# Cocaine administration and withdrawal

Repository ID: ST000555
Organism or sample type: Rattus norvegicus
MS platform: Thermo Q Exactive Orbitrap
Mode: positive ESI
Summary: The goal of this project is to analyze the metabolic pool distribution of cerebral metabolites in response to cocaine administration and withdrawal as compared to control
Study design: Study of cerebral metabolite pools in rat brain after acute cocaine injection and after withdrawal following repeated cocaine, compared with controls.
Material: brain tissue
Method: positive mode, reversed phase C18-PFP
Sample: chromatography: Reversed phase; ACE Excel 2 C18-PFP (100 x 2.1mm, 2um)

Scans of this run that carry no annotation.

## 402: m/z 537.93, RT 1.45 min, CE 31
245.00:100 406.25:9 406.95:33 528.94:5

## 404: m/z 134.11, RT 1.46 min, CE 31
86.19:43 87.13:100 88.13:6

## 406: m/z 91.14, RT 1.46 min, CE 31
72.23:61 73.22:100 75.16:65

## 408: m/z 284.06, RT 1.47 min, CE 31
152.18:100

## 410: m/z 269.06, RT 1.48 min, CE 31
137.18:100

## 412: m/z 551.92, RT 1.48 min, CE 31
284.08:100

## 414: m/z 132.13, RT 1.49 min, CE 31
86.10:100

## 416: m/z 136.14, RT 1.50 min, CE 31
89.14:100 90.16:16

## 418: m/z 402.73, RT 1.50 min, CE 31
271.08:100 272.15:5 314.17:4 315.22:4 316.14:4 329.20:17 330.21:3 341.19:4 358.19:5 369.78:2 374.22:3 384.12:3 385.11:19 386.11:4 392.83:9

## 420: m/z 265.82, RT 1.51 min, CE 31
131.10:12 132.17:33 133.03:8 134.18:10 135.16:14 150.02:12 176.04:25 190.17:20 191.05:100 192.14:17 219.08:55 220.07:19 234.03:39 236.39:7 247.13:35 248.16:23 249.06:6 251.07:54

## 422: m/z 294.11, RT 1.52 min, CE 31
276.24:100

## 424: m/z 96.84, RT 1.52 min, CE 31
55.25:18 68.28:26 69.22:74 79.18:100 97.15:38

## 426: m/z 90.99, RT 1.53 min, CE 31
58.17:6 61.75:27 63.40:10 72.02:100 73.11:72

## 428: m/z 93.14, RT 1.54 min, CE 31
57.12:13 75.11:100

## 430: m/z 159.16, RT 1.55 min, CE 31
99.15:100 100.08:64 117.09:11 141.02:19

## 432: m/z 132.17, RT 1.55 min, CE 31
86.11:100

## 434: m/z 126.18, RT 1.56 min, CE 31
109.10:100

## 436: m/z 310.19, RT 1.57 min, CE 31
98.20:4 116.16:9 126.04:16 167.21:3 195.01:32 213.10:100 214.16:4

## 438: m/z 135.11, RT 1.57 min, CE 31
89.16:100

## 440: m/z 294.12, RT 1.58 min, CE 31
276.18:100

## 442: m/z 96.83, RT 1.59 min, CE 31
55.17:32 57.14:2 66.95:3 69.12:100 79.06:89

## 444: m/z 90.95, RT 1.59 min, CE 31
59.11:6 62.25:21 63.05:3 72.08:100 73.19:21 74.16:6

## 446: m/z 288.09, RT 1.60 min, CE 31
270.18:100

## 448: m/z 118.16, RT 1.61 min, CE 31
72.09:100 100.04:2

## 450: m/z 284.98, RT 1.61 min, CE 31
153.01:100

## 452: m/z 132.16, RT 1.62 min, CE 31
86.15:100 114.08:3

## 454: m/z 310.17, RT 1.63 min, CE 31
98.10:4 116.10:9 126.04:16 167.19:2 195.02:31 213.13:100 214.20:2

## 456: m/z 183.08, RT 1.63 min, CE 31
126.05:5 135.11:3 152.04:3 155.04:100 156.11:7 165.04:3 183.07:2

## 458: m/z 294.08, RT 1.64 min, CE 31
276.13:100

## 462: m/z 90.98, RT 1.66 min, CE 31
59.13:3 60.40:5 62.14:27 62.96:6 72.14:100 73.16:24
